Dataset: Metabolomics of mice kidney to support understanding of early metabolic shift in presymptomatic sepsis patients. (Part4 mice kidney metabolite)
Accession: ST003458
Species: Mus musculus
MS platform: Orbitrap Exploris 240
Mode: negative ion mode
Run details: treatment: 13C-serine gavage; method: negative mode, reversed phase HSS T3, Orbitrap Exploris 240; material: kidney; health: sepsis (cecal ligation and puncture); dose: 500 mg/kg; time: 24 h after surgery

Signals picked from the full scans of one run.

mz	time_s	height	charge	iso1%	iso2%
215.869	123	1.4e6	1	2	64
225.897	123	1.4e6	1	3	33
125.873	123	1.3e6	1	2	62
135.902	123	1.2e6	1	2	30
89.024	126	3.4e7	1	4	1
187.042	126	3.2e6	1	8	1
231.967	126	2.3e6	1	5	2
186.046	126	8.2e5	1	3	31
243.968	127	3.5e6	-	-	-
231.099	127	1.7e6	1	9	-
217.119	133	1.8e6	1	9	-
215.869	137	1.3e6	1	2	65
225.897	138	1.4e6	1	3	31
125.873	138	1.2e6	1	3	64
100.934	138	8.9e5	-	-	-
135.902	139	1.2e6	-	-	-
396.012	141	3.3e6	1	20	9
231.932	141	1.5e6	-	-	-
148.044	141	1.3e6	-	-	-
187.942	141	1.2e6	-	-	-
442.017	141	1.2e6	1	17	9
545.063	141	9.7e5	1	21	-
292.966	142	1.3e6	-	-	-
258.182	150	8.6e5	1	14	-
111.020	151	2.5e6	1	5	-
178.978	151	8.2e5	1	4	8
205.840	152	8.7e5	1	2	101
215.869	154	2.0e6	1	2	62
125.873	154	1.8e6	1	2	64
100.934	154	8.1e5	-	-	-
225.897	155	1.7e6	-	-	-
135.902	155	1.5e6	1	2	31
262.929	158	1.0e6	1	7	31
128.035	158	3.5e6	1	6	1
252.900	159	1.7e6	-	-	-
288.877	159	1.2e6	1	7	93
254.897	159	1.1e6	-	-	-
345.966	159	8.8e5	1	17	32
125.873	164	1.3e6	-	-	-
258.182	165	2.5e6	1	12	1
267.146	168	1.0e6	1	12	-
287.926	172	2.8e6	1	8	61
297.955	172	1.3e6	1	10	31
307.984	173	8.9e5	1	11	2
245.114	184	1.2e6	1	12	1
187.109	186	1.9e6	1	9	-
125.873	201	1.6e6	-	-	-
127.870	201	1.0e6	-	-	-
225.897	208	2.1e6	-	-	-
146.939	209	9.4e5	-	-	-
173.093	214	1.1e6	1	7	-
207.931	214	7.6e5	1	3	-
217.866	223	1.2e6	1	2	-
215.869	223	1.8e6	-	-	-
235.926	225	2.1e6	-	-	-
244.130	228	1.0e6	1	10	-
167.021	229	8.2e5	1	6	-
360.099	231	3.8e6	1	15	2
406.104	231	1.0e6	1	18	3
275.010	232	1.7e6	-	-	-
225.897	239	2.0e6	1	3	32
135.902	239	1.7e6	1	2	32
215.868	239	1.6e6	-	-	-
125.873	239	1.4e6	-	-	-
217.866	239	1.0e6	1	2	16
127.870	239	9.0e5	1	2	16
145.931	242	2.3e6	1	2	-
285.073	242	1.6e6	-	-	-
380.224	242	1.4e6	1	16	2
426.230	242	8.4e5	1	16	3
225.897	247	1.8e6	1	3	33
135.902	247	1.6e6	-	-	-
215.868	247	1.4e6	1	2	65
125.873	247	1.3e6	1	3	63
145.931	249	2.0e6	-	-	-
491.194	252	3.1e6	1	22	4
276.018	252	1.6e6	1	8	3
445.188	252	1.5e6	1	22	4
576.283	252	1.3e6	1	28	5
265.989	252	9.4e5	1	6	31
360.099	254	6.5e6	1	17	2
406.104	254	2.6e6	1	18	3
316.109	254	1.3e6	1	14	1
231.020	254	1.2e6	1	4	-
275.010	255	1.7e6	-	-	-
145.931	256	2.0e6	-	-	-
217.119	258	1.7e6	1	12	1
135.031	258	1.2e7	1	6	-
235.926	258	1.9e6	1	4	2
117.019	260	2.1e6	1	6	-
286.188	260	7.9e5	1	13	-
225.897	263	9.9e5	-	-	-
135.902	263	7.7e5	1	2	30
262.087	265	2.7e6	1	8	4
217.119	266	3.2e7	1	10	1
180.067	266	3.5e6	1	9	-
231.932	266	2.8e6	-	-	-
187.942	266	2.4e6	-	-	-
435.246	266	1.8e6	-	-	-
267.099	266	1.7e6	1	11	-
187.109	266	1.5e6	1	7	-
302.136	267	1.2e6	-	-	-
336.168	267	9.3e5	1	18	-
286.188	267	3.7e6	1	12	-
205.065	267	9.0e5	1	7	4
219.081	269	8.5e5	1	10	4
225.897	270	7.3e5	1	3	31
369.099	273	7.9e5	1	17	-
245.114	274	3.6e6	1	11	1
151.026	275	1.2e7	1	6	-
265.019	275	8.2e5	1	8	-
258.146	276	1.8e6	1	13	-
231.135	277	3.3e6	1	11	-
475.205	277	1.3e6	-	-	-
281.114	277	8.1e5	1	14	-
357.055	278	7.9e6	1	14	2
112.986	278	5.5e6	1	2	-
243.062	278	5.2e6	1	10	1
279.039	278	3.7e6	1	10	32
359.109	278	1.1e6	1	17	-
306.058	278	9.9e5	1	11	2
219.081	278	1.1e6	1	7	5
245.114	280	1.8e7	1	11	1
622.380	281	1.2e6	1	33	6
336.168	281	1.1e6	1	18	-
336.060	281	9.9e5	-	-	-
258.146	281	7.2e6	1	12	1
652.343	281	8.5e5	1	35	7
206.973	284	8.2e5	1	5	-
258.182	284	7.9e5	1	13	-
225.897	284	7.5e5	1	3	10
178.978	284	7.5e5	-	-	-
231.135	286	1.4e7	1	11	1
292.167	286	1.9e6	1	16	-
187.109	286	1.2e6	1	9	-
356.000	286	1.1e6	1	25	66
366.029	286	9.9e5	1	13	29
376.057	286	8.9e5	1	15	-
461.227	293	1.6e6	1	24	-
304.151	293	1.2e6	1	13	-
259.130	296	3.1e6	1	12	-
341.060	297	2.5e6	1	13	2
227.067	297	1.7e6	1	10	-
263.044	297	1.4e6	1	12	31
371.990	297	1.2e6	1	13	-
361.961	297	9.1e5	1	11	28
273.073	297	7.6e5	1	12	-
766.386	299	7.6e5	1	36	-
237.088	300	2.1e6	1	11	-
336.018	301	8.6e5	-	-	-
201.124	301	8.3e6	1	10	-
346.047	301	1.2e6	1	14	-
286.188	302	6.6e6	1	12	-
259.130	303	2.5e7	1	11	1
320.173	303	1.8e6	1	15	-
267.073	304	2.2e7	1	12	2
360.071	304	9.3e6	1	12	2
325.108	304	6.4e6	1	13	3
381.066	304	4.8e6	1	15	2
628.152	304	1.7e6	-	-	-
535.155	304	1.4e6	1	28	-
330.069	304	9.9e5	1	12	-
303.050	304	8.5e5	1	11	27
237.092	305	7.4e5	-	-	-
187.109	308	2.2e6	1	8	-
201.125	309	1.4e7	1	11	-
346.047	309	1.6e6	1	13	2
492.145	309	1.3e6	1	25	29
336.018	309	1.2e6	1	10	30
502.174	309	9.1e5	-	-	-
325.990	309	7.4e5	-	-	-
278.115	310	1.1e6	1	12	-
344.076	310	9.2e5	1	13	-
146.939	310	8.4e5	-	-	-
471.294	311	8.4e5	1	24	-
251.079	312	1.6e6	1	11	-
251.104	312	7.7e5	1	11	-
332.031	315	1.1e6	1	13	-
322.003	315	9.2e5	1	11	30
187.109	315	8.1e6	1	9	-
251.104	319	2.0e6	1	15	-
344.183	319	9.1e5	1	16	-
360.062	319	1.0e6	1	15	-
233.097	319	7.8e5	1	11	-
215.140	320	1.0e7	1	11	1
350.034	320	7.8e5	1	15	31
431.288	320	7.3e5	1	24	-
283.068	321	3.1e6	1	11	-
292.130	322	1.7e6	1	15	-
475.242	323	2.6e6	1	26	3
455.155	323	1.2e6	1	20	32
533.172	323	1.2e6	1	19	4
146.939	323	9.2e5	-	-	-
511.219	323	7.9e5	1	25	37
589.236	323	7.3e5	1	27	-
521.248	323	7.2e5	1	24	-
380.082	323	9.6e5	1	13	-
335.065	324	2.3e6	1	12	2
292.167	325	1.5e6	1	16	-
283.068	325	3.3e6	1	11	2
